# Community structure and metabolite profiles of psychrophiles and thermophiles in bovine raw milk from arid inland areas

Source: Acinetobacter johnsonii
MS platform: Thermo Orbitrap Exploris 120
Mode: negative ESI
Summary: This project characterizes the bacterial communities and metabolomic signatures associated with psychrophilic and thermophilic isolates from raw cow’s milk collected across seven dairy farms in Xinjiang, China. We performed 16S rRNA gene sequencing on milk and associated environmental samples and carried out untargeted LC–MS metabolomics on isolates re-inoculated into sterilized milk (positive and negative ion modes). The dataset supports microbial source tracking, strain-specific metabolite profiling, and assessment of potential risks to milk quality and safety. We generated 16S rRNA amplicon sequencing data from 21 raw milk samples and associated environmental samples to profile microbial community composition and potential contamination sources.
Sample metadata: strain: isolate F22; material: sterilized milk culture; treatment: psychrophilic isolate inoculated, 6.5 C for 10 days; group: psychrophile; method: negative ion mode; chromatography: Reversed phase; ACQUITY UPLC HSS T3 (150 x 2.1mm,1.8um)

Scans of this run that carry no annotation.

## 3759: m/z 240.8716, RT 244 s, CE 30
m=240.8718 i=100
m=76.7108 i=31

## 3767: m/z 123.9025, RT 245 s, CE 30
m=123.9024 i=100
m=94.0303 i=16

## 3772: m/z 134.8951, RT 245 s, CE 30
m=134.8952 i=100
m=45.9779 i=2

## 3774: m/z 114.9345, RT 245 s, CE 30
m=114.9347 i=100
m=110.7580 i=6
m=45.7493 i=7
m=44.1140 i=6

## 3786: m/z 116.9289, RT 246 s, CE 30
m=116.9289 i=100
m=99.9261 i=2
m=73.0297 i=1

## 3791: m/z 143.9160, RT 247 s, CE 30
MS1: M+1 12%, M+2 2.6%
m=143.9161 i=31
m=100.9340 i=1
m=100.9262 i=2
m=99.9262 i=100
m=71.0142 i=2

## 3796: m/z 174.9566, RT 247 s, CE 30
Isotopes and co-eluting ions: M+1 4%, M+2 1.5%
m=174.9566 i=8
m=146.9617 i=100
m=130.0599 i=4
m=130.0234 i=1
m=129.0563 i=1
m=118.9667 i=9
m=112.0489 i=4
m=44.9984 i=20

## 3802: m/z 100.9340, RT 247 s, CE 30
m=100.9340 i=100
m=73.0299 i=46
m=59.0142 i=10
m=57.0348 i=13
m=48.9170 i=8

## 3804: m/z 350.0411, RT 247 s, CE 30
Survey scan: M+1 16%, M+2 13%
m=216.8069 i=90
m=185.6782 i=100
m=107.2578 i=88

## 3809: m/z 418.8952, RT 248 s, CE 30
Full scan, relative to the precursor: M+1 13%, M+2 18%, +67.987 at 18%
m=190.7526 i=37
m=174.9571 i=100
m=125.0491 i=36
m=67.2093 i=32

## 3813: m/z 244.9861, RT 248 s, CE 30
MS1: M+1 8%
m=186.2715 i=37
m=180.9893 i=100
m=93.9813 i=49

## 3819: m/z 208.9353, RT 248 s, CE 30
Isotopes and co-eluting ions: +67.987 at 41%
m=160.3135 i=100
m=70.0980 i=92
m=66.0899 i=85

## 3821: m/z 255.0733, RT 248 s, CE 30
m=237.8723 i=100
m=98.0250 i=70

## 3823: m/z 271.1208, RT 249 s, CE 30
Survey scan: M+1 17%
m=271.1213 i=57
m=122.0725 i=43
m=122.0618 i=100
m=114.9349 i=54
m=52.9852 i=25

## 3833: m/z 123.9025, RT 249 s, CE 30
m=123.9025 i=100
m=94.0300 i=9

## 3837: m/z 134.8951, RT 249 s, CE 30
m=134.8951 i=100
m=97.0923 i=2
m=93.0398 i=2
m=75.9088 i=2

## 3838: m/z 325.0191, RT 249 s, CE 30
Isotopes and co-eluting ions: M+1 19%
m=237.2386 i=99
m=233.7495 i=81
m=102.7455 i=87
m=84.7305 i=87
m=72.8480 i=84
m=68.2635 i=79
m=67.9353 i=100

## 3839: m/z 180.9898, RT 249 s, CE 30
m=180.9914 i=100
m=155.0738 i=79
m=138.9364 i=60
m=138.0574 i=71
m=93.0354 i=71

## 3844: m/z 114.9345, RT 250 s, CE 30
m=114.9345 i=100
m=75.4490 i=5
m=71.0141 i=7
m=60.3755 i=5
m=59.8880 i=5

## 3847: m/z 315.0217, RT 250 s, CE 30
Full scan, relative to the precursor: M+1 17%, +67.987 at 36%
m=194.0625 i=95
m=190.0073 i=77
m=150.1599 i=89
m=84.9541 i=80
m=83.9060 i=100

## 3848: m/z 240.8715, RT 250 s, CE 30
m=240.8722 i=100
m=200.6136 i=27
m=141.6372 i=26
m=72.6444 i=25
m=62.4249 i=23

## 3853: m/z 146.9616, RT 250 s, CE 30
m=118.9669 i=100
m=102.9338 i=72
m=76.0676 i=35
m=44.9984 i=74

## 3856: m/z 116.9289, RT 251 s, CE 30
m=116.9290 i=100
m=99.9261 i=2
m=73.0298 i=1

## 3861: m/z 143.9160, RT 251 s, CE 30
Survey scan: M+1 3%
m=143.9161 i=31
m=124.9881 i=1
m=119.1185 i=1
m=102.0563 i=1
m=100.9339 i=2
m=100.9262 i=2
m=100.0777 i=1
m=99.9261 i=100
m=85.0303 i=1
m=71.0139 i=1
m=65.9417 i=1

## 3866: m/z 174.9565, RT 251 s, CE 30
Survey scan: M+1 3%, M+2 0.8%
m=174.9567 i=8
m=156.9440 i=1
m=155.9476 i=2
m=146.9617 i=100
m=130.0594 i=5
m=130.0232 i=2
m=129.0563 i=1
m=118.9668 i=8
m=112.0487 i=4
m=111.0457 i=1
m=86.0335 i=1
m=85.0298 i=1
m=44.9984 i=22

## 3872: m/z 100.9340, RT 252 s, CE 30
m=100.9339 i=100
m=91.0406 i=7
m=73.0298 i=46
m=59.0140 i=20
m=57.0350 i=8

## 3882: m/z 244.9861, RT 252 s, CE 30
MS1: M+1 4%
m=200.5522 i=22
m=180.9904 i=100
m=173.9914 i=24
m=157.5310 i=25
m=141.4043 i=20
m=126.3191 i=22
m=111.0213 i=20

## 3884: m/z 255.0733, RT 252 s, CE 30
m=218.0923 i=96
m=141.9381 i=100
m=62.0846 i=94

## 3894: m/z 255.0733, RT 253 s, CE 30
m=210.3215 i=99
m=189.3304 i=100
m=154.7404 i=87
m=62.1842 i=90

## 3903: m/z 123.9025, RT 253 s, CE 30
m=123.9028 i=100
m=95.0144 i=10

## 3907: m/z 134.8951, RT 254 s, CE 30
m=134.8952 i=100
m=105.9527 i=2

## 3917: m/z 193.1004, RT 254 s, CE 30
m=193.1006 i=46
m=174.9010 i=100
m=80.9752 i=30
m=66.9402 i=15

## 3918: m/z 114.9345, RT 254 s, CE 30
m=114.9345 i=100
m=96.9364 i=6
m=57.9733 i=6
m=44.0580 i=6

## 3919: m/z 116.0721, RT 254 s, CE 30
m=116.0722 i=100
m=99.9261 i=28

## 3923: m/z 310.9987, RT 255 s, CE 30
m=149.0146 i=78
m=84.6633 i=60
m=61.9886 i=100
m=51.4623 i=66

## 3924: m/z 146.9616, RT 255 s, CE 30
m=118.9664 i=100
m=104.7854 i=33
m=102.9341 i=59
m=45.7729 i=37
m=44.9984 i=51
m=40.8736 i=31
m=40.2822 i=43

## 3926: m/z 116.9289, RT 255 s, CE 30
m=116.9290 i=100
m=99.9261 i=2
m=73.0299 i=1

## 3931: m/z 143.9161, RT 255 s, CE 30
m=143.9161 i=28
m=100.9342 i=4
m=100.9263 i=4
m=99.9262 i=100
m=92.0043 i=1

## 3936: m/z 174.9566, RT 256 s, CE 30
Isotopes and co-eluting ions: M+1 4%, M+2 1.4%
m=174.9563 i=7
m=146.9617 i=100
m=130.0594 i=4
m=118.9667 i=9
m=112.0489 i=3
m=44.9984 i=19

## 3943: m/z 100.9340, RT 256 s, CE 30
m=100.9340 i=100
m=73.0298 i=39
m=59.0141 i=13
m=57.0349 i=12

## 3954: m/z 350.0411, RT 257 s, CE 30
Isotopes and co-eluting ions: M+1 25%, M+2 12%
m=200.7370 i=87
m=131.9727 i=77
m=95.1234 i=83
m=91.6432 i=72
m=77.7460 i=78
m=66.1222 i=78
m=61.9887 i=100

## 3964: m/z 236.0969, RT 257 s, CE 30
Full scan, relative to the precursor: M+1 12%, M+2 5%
m=236.0979 i=100
m=79.9576 i=82
m=74.9714 i=40
m=59.7773 i=43

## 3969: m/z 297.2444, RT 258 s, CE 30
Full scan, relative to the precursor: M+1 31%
m=297.2473 i=100
m=209.7706 i=21
m=186.9845 i=19
m=164.9139 i=19
m=144.8381 i=23
m=75.0586 i=23

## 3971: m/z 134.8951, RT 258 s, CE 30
m=134.8952 i=100
m=92.0259 i=1

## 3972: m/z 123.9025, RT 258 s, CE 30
m=123.9028 i=100
m=117.8864 i=10
m=94.0305 i=14
m=44.0078 i=11

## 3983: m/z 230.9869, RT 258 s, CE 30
m=116.9288 i=100
m=67.7726 i=66
m=58.4896 i=66
m=57.1965 i=63
m=56.6363 i=71
m=53.9315 i=68

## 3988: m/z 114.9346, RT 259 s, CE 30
m=114.9346 i=100
m=91.4160 i=8
m=70.8994 i=9
m=59.1018 i=8
m=53.3574 i=9
m=53.2298 i=8

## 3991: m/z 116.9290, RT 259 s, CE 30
m=116.9290 i=100
m=99.9262 i=2
m=73.0298 i=1

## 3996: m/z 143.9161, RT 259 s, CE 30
m=143.9162 i=26
m=100.9340 i=3
m=100.9265 i=3
m=100.0773 i=2
m=99.9262 i=100
m=71.0143 i=2

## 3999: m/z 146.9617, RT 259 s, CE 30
m=118.9665 i=92
m=102.9338 i=62
m=92.1323 i=53
m=74.8301 i=43
m=49.7769 i=44
m=48.3577 i=41
m=44.9984 i=100

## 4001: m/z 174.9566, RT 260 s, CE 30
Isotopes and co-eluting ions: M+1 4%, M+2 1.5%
m=174.9568 i=8
m=156.9455 i=2
m=146.9618 i=100
m=130.0597 i=3
m=118.9667 i=9
m=112.0491 i=2
m=85.0298 i=1
m=44.9984 i=21

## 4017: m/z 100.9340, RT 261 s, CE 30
m=100.9340 i=100
m=73.0298 i=63
m=59.0142 i=19
m=57.0345 i=10

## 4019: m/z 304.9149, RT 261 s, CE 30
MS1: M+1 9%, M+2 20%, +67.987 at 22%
m=174.9572 i=100
m=146.9621 i=33
m=128.3667 i=22
m=118.8782 i=24
m=100.3200 i=22
m=93.4188 i=25
m=91.7496 i=22
m=70.3777 i=21
m=59.5584 i=24
m=50.2921 i=22

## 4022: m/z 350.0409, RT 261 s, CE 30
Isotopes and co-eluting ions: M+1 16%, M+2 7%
m=185.5810 i=91
m=61.9886 i=100
m=61.4250 i=94
m=52.1223 i=94

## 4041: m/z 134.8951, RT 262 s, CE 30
m=135.0455 i=2
m=135.0316 i=2
m=134.9215 i=1
m=134.8952 i=100
m=134.8676 i=6
m=134.0478 i=7

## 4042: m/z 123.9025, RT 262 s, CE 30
m=123.9023 i=100
m=115.9231 i=14
m=94.0304 i=20

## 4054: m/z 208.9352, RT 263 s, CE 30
m=155.9021 i=65
m=104.8519 i=100
m=76.9703 i=79

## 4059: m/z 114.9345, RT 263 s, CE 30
m=114.9345 i=100
m=98.1692 i=8
m=96.6335 i=9
m=54.7329 i=8
m=47.1333 i=7
m=43.8923 i=9
m=41.0647 i=8

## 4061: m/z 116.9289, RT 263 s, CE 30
m=116.9290 i=100
m=99.9261 i=2
m=73.0298 i=1

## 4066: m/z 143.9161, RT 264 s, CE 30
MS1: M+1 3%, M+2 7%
m=143.9160 i=32
m=100.9339 i=3
m=100.9262 i=2
m=99.9262 i=100
m=71.0142 i=2

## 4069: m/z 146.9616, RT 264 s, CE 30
m=118.9672 i=100
m=102.9343 i=46
m=62.5466 i=34
m=60.5385 i=33
m=44.9985 i=47
m=41.3940 i=34

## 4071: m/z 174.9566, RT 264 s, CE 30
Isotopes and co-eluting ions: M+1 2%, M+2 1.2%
m=174.9564 i=9
m=156.9450 i=2
m=155.9475 i=2
m=146.9617 i=100
m=130.0598 i=3
m=130.0231 i=1
m=129.0192 i=1
m=118.9667 i=9
m=112.0488 i=3
m=111.0455 i=1
m=85.0298 i=1
m=44.9984 i=21

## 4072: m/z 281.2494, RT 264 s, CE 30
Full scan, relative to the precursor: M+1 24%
m=281.2491 i=100
m=57.7550 i=11
